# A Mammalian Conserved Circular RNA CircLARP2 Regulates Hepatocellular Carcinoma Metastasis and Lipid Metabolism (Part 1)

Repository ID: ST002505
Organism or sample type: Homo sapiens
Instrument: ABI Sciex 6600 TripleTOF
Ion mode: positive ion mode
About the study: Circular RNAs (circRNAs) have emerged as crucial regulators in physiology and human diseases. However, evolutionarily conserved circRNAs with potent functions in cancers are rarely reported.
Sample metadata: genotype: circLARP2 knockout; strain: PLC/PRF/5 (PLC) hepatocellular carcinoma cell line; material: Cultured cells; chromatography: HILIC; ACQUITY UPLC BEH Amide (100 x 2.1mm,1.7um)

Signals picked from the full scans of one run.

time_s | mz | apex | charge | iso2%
315 | 1042.679 | 2.3e3 | - | -
316 | 1198.364 | 1.7e4 | 3 | -
316 | 1116.357 | 1.7e4 | - | -
316 | 1116.697 | 1.6e4 | 1 | -
316 | 1179.014 | 4.7e3 | - | -
316 | 953.374 | 3.7e3 | - | -
316 | 639.012 | 3.6e3 | - | -
316 | 1124.676 | 2.8e3 | - | -
316 | 799.507 | 2.0e3 | - | -
317 | 952.359 | 1.4e4 | - | -
317 | 978.006 | 1.3e4 | - | -
317 | 476.045 | 2.5e3 | - | -
317 | 988.020 | 2.4e3 | - | -
317 | 1199.694 | 2.4e3 | - | -
317 | 725.014 | 2.1e3 | - | -
317 | 953.997 | 2.1e3 | - | -
317 | 105.994 | 1.1e4 | - | -
317 | 1010.030 | 8.2e3 | - | -
317 | 640.046 | 3.6e3 | - | -
317 | 804.018 | 3.2e3 | - | -
317 | 479.008 | 2.5e3 | - | -
318 | 513.404 | 1.6e4 | 1 | -
318 | 558.047 | 5.1e3 | - | -
318 | 891.996 | 3.5e3 | - | -
319 | 353.005 | 8.4e3 | - | -
319 | 758.651 | 5.1e3 | - | -
319 | 933.012 | 4.1e3 | - | -
319 | 532.976 | 3.4e3 | - | -
319 | 150.996 | 2.6e3 | - | -
319 | 994.999 | 2.1e3 | 1 | -
319 | 315.002 | 5.2e3 | - | -
319 | 277.087 | 4.9e3 | - | -
319 | 1143.014 | 3.8e3 | - | -
320 | 691.992 | 5.1e3 | - | -
320 | 1020.004 | 5.0e3 | - | -
320 | 595.970 | 3.5e3 | - | -
321 | 568.996 | 4.1e3 | - | -
321 | 677.975 | 2.7e3 | - | -
321 | 993.006 | 2.5e3 | - | -
321 | 226.042 | 2.9e3 | - | -
321 | 974.009 | 2.5e3 | - | -
321 | 508.984 | 2.4e3 | - | -
321 | 665.000 | 2.3e3 | - | -
321 | 911.005 | 2.1e3 | - | -
322 | 691.492 | 9.3e3 | - | -
322 | 855.494 | 8.7e3 | - | -
322 | 1183.508 | 7.9e3 | - | -
322 | 638.015 | 6.6e3 | - | -
322 | 350.006 | 5.9e3 | - | -
322 | 532.983 | 5.4e3 | - | -
322 | 1114.986 | 5.4e3 | 1 | -
322 | 500.988 | 4.9e3 | - | -
322 | 383.038 | 4.5e3 | - | -
322 | 436.010 | 4.1e3 | - | -
322 | 490.963 | 3.8e3 | - | -
322 | 1056.029 | 3.6e3 | - | -
322 | 1146.970 | 3.1e3 | - | -
322 | 711.047 | 3.0e3 | - | -
322 | 1168.954 | 2.5e3 | - | -
323 | 514.012 | 8.2e3 | - | -
323 | 629.046 | 7.3e3 | - | -
323 | 219.033 | 6.6e3 | - | -
323 | 596.018 | 5.2e3 | - | -
323 | 345.012 | 3.1e3 | - | -
323 | 842.020 | 2.5e3 | - | -
323 | 375.966 | 2.3e3 | - | -
323 | 747.002 | 2.3e3 | - | -
323 | 809.997 | 2.2e3 | - | -
323 | 162.051 | 2.1e3 | - | -
323 | 617.995 | 2.1e3 | - | -
323 | 494.029 | 2.1e3 | - | -
323 | 885.024 | 6.1e3 | - | -
323 | 1032.986 | 5.9e3 | 1 | -
323 | 432.009 | 5.4e3 | - | -
323 | 232.169 | 4.9e3 | - | -
323 | 324.043 | 4.0e3 | - | -
323 | 527.493 | 3.6e3 | - | -
323 | 244.953 | 3.5e3 | - | -
323 | 1154.506 | 3.1e3 | - | -
323 | 582.987 | 2.6e3 | - | -
323 | 830.989 | 2.4e3 | - | -
323 | 782.001 | 2.4e3 | - | -
323 | 912.994 | 2.2e3 | - | -
324 | 1194.988 | 1.5e4 | 1 | -
324 | 568.489 | 1.2e4 | 2 | -
324 | 650.490 | 1.0e4 | 2 | -
324 | 950.983 | 5.1e3 | - | -
324 | 896.996 | 4.5e3 | - | -
324 | 600.014 | 4.5e3 | - | -
324 | 786.986 | 3.3e3 | - | -
324 | 789.989 | 2.9e3 | - | -
324 | 829.000 | 2.8e3 | - | -
324 | 312.038 | 2.8e3 | - | -
324 | 390.046 | 2.8e3 | - | -
324 | 900.969 | 2.7e3 | - | -
324 | 254.982 | 2.6e3 | - | -
325 | 813.993 | 1.8e4 | - | -
325 | 732.493 | 1.0e4 | - | -
325 | 814.493 | 7.5e3 | - | -
325 | 122.070 | 7.2e3 | - | -
